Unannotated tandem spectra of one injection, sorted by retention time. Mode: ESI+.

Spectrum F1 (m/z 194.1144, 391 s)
107.049 6
107.960 9
130.998 10
135.043 6
158.984 9
172.977 6
174.976 8
185.022 11
194.116 100

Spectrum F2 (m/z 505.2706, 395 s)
95.085 15
115.051 14
116.017 12
119.084 12
144.011 16
162.143 13
164.017 12
171.116 15
179.047 62
180.045 18
235.122 14
457.333 23
503.338 14
505.273 100

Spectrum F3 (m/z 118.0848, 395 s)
76.927 4
113.016 5
118.084 100

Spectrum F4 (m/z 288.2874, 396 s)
95.022 11
133.105 13
236.113 10
240.265 53
241.270 10
252.260 12
253.228 10
253.268 11
270.276 99
271.281 21
277.142 10
279.132 10
284.300 9
288.286 100

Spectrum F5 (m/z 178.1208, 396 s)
82.980 7
109.102 7
112.982 7
115.054 8
119.051 29
123.075 8
133.988 10
140.999 12
148.079 9
149.006 20
158.026 9
159.980 7
164.080 7
178.119 100

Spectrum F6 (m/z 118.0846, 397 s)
93.019 8
118.084 100

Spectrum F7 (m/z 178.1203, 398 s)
91.055 7
119.048 7
135.925 10
140.994 13
141.954 4
149.009 6
178.121 100

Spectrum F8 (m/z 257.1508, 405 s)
95.084 21
109.098 8
121.100 11
171.080 19
183.094 8
210.121 10
216.126 20
225.129 92
234.138 100
235.136 11
237.141 17
243.142 21
246.147 86
255.155 12

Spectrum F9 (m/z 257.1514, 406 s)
107.087 22
161.133 12
168.078 20
169.088 14
177.080 15
178.091 12
197.097 15
207.114 17
225.129 42
226.138 15
234.135 100
235.094 12
246.145 89
255.149 19

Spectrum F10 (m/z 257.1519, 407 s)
95.084 20
147.114 17
172.081 12
189.082 17
197.048 13
216.125 22
225.129 100
233.127 87
234.135 69
235.141 29
237.139 21
242.133 13
243.142 12
246.148 49

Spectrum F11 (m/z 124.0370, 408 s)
96.045 4
112.027 5
116.972 4
124.038 100

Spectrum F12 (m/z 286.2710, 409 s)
109.103 12
133.023 10
139.111 8
158.928 10
202.991 9
203.140 8
228.973 9
240.271 8
249.186 10
256.210 10
260.067 9
265.139 12
270.284 18
286.269 100

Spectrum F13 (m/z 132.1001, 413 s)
86.094 100
87.098 10
90.902 9
97.009 14
98.974 8
101.009 13
112.029 9
112.987 10
113.964 19
123.961 9
132.100 89

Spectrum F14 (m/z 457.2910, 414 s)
104.102 8
105.070 8
127.892 12
128.058 8
153.092 9
204.150 7
233.005 9
240.083 9
287.220 8
335.188 10
372.993 8
390.999 7
455.246 8
457.289 100

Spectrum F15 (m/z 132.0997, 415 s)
86.096 64
99.020 8
132.101 100

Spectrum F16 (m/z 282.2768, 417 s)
83.082 48
112.071 50
118.918 100
136.933 98
151.866 48
190.959 50
248.828 68
248.950 70
249.119 68
250.891 54
252.965 54
258.959 70
260.091 62
267.128 50

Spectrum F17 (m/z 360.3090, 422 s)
102.051 10
126.052 7
137.057 58
145.097 8
167.018 8
204.053 8
264.269 18
282.277 15
300.283 12
328.148 10
333.334 8
355.208 8
358.288 11
360.306 100

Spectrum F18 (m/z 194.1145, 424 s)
93.068 6
125.965 14
135.048 33
151.981 8
152.908 9
154.962 5
157.972 11
167.020 9
167.072 9
172.948 11
190.992 14
194.117 100

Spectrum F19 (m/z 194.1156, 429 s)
92.966 6
135.043 18
166.976 5
168.085 5
175.085 11
176.065 5
181.118 8
194.113 100

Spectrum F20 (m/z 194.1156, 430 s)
116.002 7
135.044 25
136.046 9
150.024 9
172.972 8
174.952 8
194.114 100

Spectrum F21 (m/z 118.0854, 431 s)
98.015 8
104.016 8
118.084 100

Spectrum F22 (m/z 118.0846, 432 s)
83.006 7
85.944 6
100.991 7
118.085 100

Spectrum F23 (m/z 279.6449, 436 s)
83.089 67
86.100 67
125.135 45
149.009 100
166.059 57
184.076 98
204.091 45
206.084 55
215.929 57
226.013 76
241.115 53
252.134 47
261.226 45
263.233 47

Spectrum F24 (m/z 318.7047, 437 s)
97.989 40
121.098 16
145.097 20
158.051 16
191.103 17
257.166 46
276.017 22
279.113 22
284.722 16
289.152 15
304.693 16
306.178 35
307.195 100
307.699 25

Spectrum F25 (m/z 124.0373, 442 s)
91.027 11
99.948 4
100.031 6
109.041 9
114.100 4
115.962 5
116.969 9
124.039 100

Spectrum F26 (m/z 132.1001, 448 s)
86.096 39
111.019 4
115.964 11
119.016 6
125.987 4
132.100 100

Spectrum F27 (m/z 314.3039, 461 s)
79.024 6
97.101 6
137.130 7
162.144 7
177.959 5
201.162 9
217.193 8
221.916 6
248.245 6
264.157 7
279.164 8
284.173 6
296.285 9
314.301 100

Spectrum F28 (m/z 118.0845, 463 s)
76.933 11
94.940 5
102.052 8
118.084 100

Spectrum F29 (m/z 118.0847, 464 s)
76.934 14
104.938 8
108.958 5
118.086 100

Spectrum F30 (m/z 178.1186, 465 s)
110.081 40
112.990 60
116.001 66
119.046 40
131.004 74
153.936 100
159.003 34
160.095 97
161.127 77

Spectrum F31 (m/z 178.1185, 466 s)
119.048 24
130.997 5
132.088 8
136.095 10
137.016 6
140.042 7
141.049 11
148.139 5
149.005 9
150.127 5
159.965 6
178.121 100

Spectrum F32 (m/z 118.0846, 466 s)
94.935 4
100.078 8
109.927 11
118.085 100

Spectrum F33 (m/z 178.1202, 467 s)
91.053 8
92.938 6
94.954 6
137.017 7
138.103 8
140.993 9
149.011 7
153.937 13
155.970 6
156.973 8
167.015 10
172.944 10
174.969 8
178.120 100

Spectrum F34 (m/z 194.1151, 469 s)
89.053 9
98.967 5
114.140 9
118.960 6
130.998 7
135.039 11
154.935 5
160.974 8
169.993 5
170.913 6
179.061 6
179.988 6
185.019 5
194.116 100

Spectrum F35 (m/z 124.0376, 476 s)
80.047 7
83.059 7
84.960 12
99.948 6
114.031 7
115.964 11
116.944 3
116.971 8
124.038 100

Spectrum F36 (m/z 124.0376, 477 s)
80.047 3
84.960 4
114.968 3
115.959 3
116.972 9
117.957 4
124.038 100

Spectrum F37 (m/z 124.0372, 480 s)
107.057 6
114.962 8
115.945 7
115.963 5
124.038 100

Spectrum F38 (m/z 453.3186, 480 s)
83.087 9
115.032 6
115.967 7
120.089 13
135.118 7
214.177 7
248.864 8
297.263 6
331.137 7
337.261 7
357.299 10
360.855 6
417.338 6
453.318 100

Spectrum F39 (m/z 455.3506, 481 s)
84.962 17
135.113 30
159.118 18
189.159 19
217.158 27
219.170 19
261.182 35
274.199 19
287.207 16
339.149 17
354.288 18
378.903 20
437.347 21
453.317 100

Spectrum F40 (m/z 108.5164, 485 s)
77.999 34
86.006 70
87.005 89
96.010 100
99.935 42

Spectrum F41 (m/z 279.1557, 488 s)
85.098 8
108.847 14
124.083 9
149.022 100
150.023 21
155.086 9
163.144 11
165.976 8
223.998 8
230.079 10
234.131 9
259.136 21
261.218 9
277.140 8

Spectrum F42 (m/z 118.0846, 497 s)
94.941 3
98.015 12
108.962 6
113.021 6
115.964 6
118.084 100

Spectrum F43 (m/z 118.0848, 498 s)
76.933 5
93.944 6
94.932 7
100.072 9
104.935 6
105.022 7
118.084 100

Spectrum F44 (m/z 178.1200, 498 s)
112.985 6
119.045 8
125.016 7
131.000 15
135.923 21
137.913 5
144.003 4
149.009 27
161.037 8
167.015 6
168.088 7
178.120 100

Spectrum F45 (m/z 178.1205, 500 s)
91.053 5
119.051 8
131.000 13
132.006 8
135.876 5
136.088 7
145.016 4
149.014 10
153.938 4
167.018 6
167.118 7
178.119 100

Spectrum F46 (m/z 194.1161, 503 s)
92.893 5
114.997 16
117.937 8
125.961 4
135.041 13
136.100 10
150.924 7
152.931 13
157.012 6
166.981 11
169.000 12
194.115 100

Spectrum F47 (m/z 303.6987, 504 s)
147.119 5
160.117 6
242.153 6
251.168 9
260.166 6
272.186 8
281.182 15
289.685 7
290.190 6
292.192 100
292.691 63
293.189 11
294.196 6
301.181 5

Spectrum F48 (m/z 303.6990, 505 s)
97.990 8
121.098 4
123.115 4
149.131 4
201.163 5
251.164 7
260.164 8
272.180 8
281.187 6
289.689 8
292.190 100
292.692 54
293.192 7
301.195 6

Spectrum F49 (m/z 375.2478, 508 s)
145.100 7
163.141 7
185.133 6
189.120 6
196.030 7
233.099 6
267.214 7
271.123 8
302.169 6
319.221 6
329.054 11
344.971 7
346.216 6
375.248 100

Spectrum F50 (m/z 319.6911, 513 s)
113.959 19
135.112 35
139.986 100
141.980 47
147.116 20
154.989 36
187.141 20
201.165 24
219.171 57
234.196 97
239.138 24
279.168 25
289.190 21
308.708 25

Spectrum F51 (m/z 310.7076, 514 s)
97.992 25
189.157 9
231.156 17
240.162 92
249.167 24
258.175 9
287.696 14
292.259 27
299.199 100
299.699 81
300.205 14
301.195 19
308.202 38
308.706 11

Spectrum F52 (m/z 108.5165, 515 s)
77.993 37
83.059 23
86.005 30
87.004 100

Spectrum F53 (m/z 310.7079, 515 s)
99.876 12
147.114 17
231.146 11
240.159 37
249.165 27
292.265 11
299.143 9
299.166 16
299.201 100
299.701 43
300.038 14
301.193 10
308.204 39
308.707 14

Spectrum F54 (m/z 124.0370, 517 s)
90.948 5
115.961 11
116.970 9
124.037 100

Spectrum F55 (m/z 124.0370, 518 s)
114.030 7
115.962 5
124.037 100

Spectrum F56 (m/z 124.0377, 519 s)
115.962 15
116.974 3
124.037 100

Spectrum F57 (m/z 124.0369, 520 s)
113.967 4
115.962 9
116.971 5
124.038 100

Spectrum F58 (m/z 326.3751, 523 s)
84.960 6
97.065 6
112.108 7
186.219 7
243.882 5
248.146 6
263.008 6
279.900 7
280.897 7
286.892 6
304.673 5
310.319 9
311.683 11
326.373 100

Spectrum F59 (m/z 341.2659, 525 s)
84.045 14
98.987 12
109.100 24
226.116 14
241.926 16
252.150 20
261.174 16
262.969 19
292.172 18
294.962 14
316.057 14
322.251 19
334.136 14
341.263 100

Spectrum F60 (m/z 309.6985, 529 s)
95.085 14
97.992 13
131.085 11
157.099 9
211.211 10
230.148 19
239.156 32
248.171 10
287.182 10
295.686 23
298.195 100
298.693 27
307.196 19
307.695 10

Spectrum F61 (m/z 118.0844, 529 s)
74.939 2
76.932 4
88.027 6
99.023 6
101.061 7
118.085 100

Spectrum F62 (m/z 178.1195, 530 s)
86.973 4
97.993 4
118.943 11
119.041 7
130.998 8
135.924 4
137.106 5
137.967 9
153.937 11
154.938 4
155.970 6
159.004 7
161.059 6
178.119 100

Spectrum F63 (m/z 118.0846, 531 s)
74.935 5
115.055 6
118.085 100

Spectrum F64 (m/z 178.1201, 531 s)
119.048 10
131.000 12
135.927 15
137.931 10
149.131 6
153.931 5
167.021 9
178.121 100

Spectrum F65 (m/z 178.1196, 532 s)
91.056 6
112.910 9
117.094 5
118.941 5
119.050 15
133.105 6
137.918 6
153.934 5
155.141 5
159.960 5
162.010 7
167.021 3
178.119 100

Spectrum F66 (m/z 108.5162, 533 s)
77.006 42
87.006 100
96.008 91
97.949 35

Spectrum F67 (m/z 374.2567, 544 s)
81.070 4
95.085 8
109.098 5
112.026 5
130.999 24
149.010 4
203.179 4
223.043 6
243.138 5
263.233 8
319.194 13
337.202 24
338.205 5
374.256 100

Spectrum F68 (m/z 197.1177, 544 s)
95.079 33
107.083 14
119.081 20
130.997 63
147.115 12
149.010 100
150.956 15
156.081 13
167.021 39
172.986 13
175.147 28
175.984 15
191.188 13
197.114 31

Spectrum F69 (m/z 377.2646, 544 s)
83.062 4
112.993 4
130.998 6
133.095 3
140.999 3
214.065 3
243.138 5
333.010 3
337.203 3
374.748 14
375.197 4
375.254 7
375.758 4
377.262 100

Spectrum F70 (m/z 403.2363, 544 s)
174.090 19
188.103 34
202.122 9
213.115 8
216.131 7
228.135 22
333.163 7
345.157 10
373.187 23
374.190 9
387.204 7
388.216 16
389.212 8
403.235 100

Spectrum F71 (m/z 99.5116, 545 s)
87.003 100
88.002 69
89.000 37
96.009 58
98.008 26

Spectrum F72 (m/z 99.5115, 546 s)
78.999 23
80.001 33
87.003 41
88.002 48
90.945 20
96.007 52
97.008 100

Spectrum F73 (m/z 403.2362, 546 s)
148.075 8
174.090 9
187.094 6
188.104 10
213.111 13
228.135 5
323.259 6
333.163 6
342.152 5
345.155 8
359.173 6
373.186 9
388.210 8
403.236 100

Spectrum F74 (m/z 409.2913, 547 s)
133.029 7
144.991 6
184.073 11
222.029 6
232.972 6
241.155 6
288.837 6
306.899 9
335.169 6
341.693 6
349.240 8
363.221 7
399.225 7
409.292 100

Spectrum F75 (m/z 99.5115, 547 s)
78.000 9
87.005 8
88.004 9
96.010 15
97.009 100
98.006 11

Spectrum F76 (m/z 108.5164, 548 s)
77.999 69
87.004 100
94.007 36
95.016 29
96.007 39
98.016 36
101.013 24

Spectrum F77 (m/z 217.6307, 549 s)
81.072 8
123.115 7
131.000 48
133.004 8
137.130 9
149.011 38
149.076 9
166.162 9
167.021 22
175.156 9
197.086 9
197.118 100
199.118 7
206.123 89

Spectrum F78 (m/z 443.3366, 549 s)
189.158 3
193.172 2
201.167 3
237.895 2
259.203 2
338.209 2
351.165 3
397.341 8
399.353 2
401.895 2
425.334 2
441.238 3
441.288 3
443.331 100

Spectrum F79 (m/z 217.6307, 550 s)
81.071 23
92.056 7
99.081 6
123.114 12
126.105 7
130.999 63
135.120 7
148.976 6
149.010 35
167.020 31
197.117 100
206.122 75
207.126 7
216.125 6

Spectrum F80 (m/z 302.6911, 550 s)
135.016 12
149.134 15
167.086 16
175.036 12
232.141 12
241.149 22
250.160 13
259.163 15
288.684 39
289.180 37
291.184 100
291.683 39
300.190 21
300.683 33

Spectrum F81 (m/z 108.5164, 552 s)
85.009 12
87.506 5
90.507 8
96.009 27
97.512 16
98.511 100
99.947 6
100.519 8
108.517 11

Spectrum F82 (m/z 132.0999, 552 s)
86.096 100
87.101 6
98.019 7
111.019 11
112.019 7
120.026 30
121.963 10
132.101 95

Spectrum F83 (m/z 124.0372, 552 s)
78.036 11
113.932 5
115.963 7
116.971 23
122.023 7
124.037 100

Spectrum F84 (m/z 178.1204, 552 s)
74.962 9
119.047 25
135.923 16
135.943 6
136.929 8
137.921 6
137.972 4
142.956 9
153.940 7
167.896 6
178.121 100

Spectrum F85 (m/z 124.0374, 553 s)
78.033 4
100.034 6
113.967 7
124.038 100

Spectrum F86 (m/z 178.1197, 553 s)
118.966 6
121.099 9
135.926 11
145.101 8
149.014 13
153.945 6
155.933 4
159.003 6
163.053 6
168.807 10
178.118 100

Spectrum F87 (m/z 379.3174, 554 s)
123.042 100
125.061 8
137.057 7
170.971 7
186.997 6
195.125 7
235.911 8
292.237 8
317.184 9
333.240 50
335.187 24
361.308 34
377.140 7
377.260 24

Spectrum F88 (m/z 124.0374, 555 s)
91.024 12
115.965 9
116.971 9
124.038 100

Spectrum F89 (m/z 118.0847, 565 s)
76.932 12
77.933 6
83.048 5
118.084 100

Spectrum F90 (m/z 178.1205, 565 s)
76.948 12
112.981 6
115.976 13
119.050 7
133.073 11
135.926 10
137.921 12
139.921 8
149.065 9
151.035 10
155.936 9
175.980 6
178.124 100

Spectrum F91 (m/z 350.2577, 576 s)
112.026 8
131.001 21
149.010 6
223.046 13
231.139 14
239.238 9
240.145 8
295.194 22
296.190 5
313.209 18
313.279 8
331.220 15
348.256 7
350.260 100

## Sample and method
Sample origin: Mus musculus
Instrument: maXis
Preparation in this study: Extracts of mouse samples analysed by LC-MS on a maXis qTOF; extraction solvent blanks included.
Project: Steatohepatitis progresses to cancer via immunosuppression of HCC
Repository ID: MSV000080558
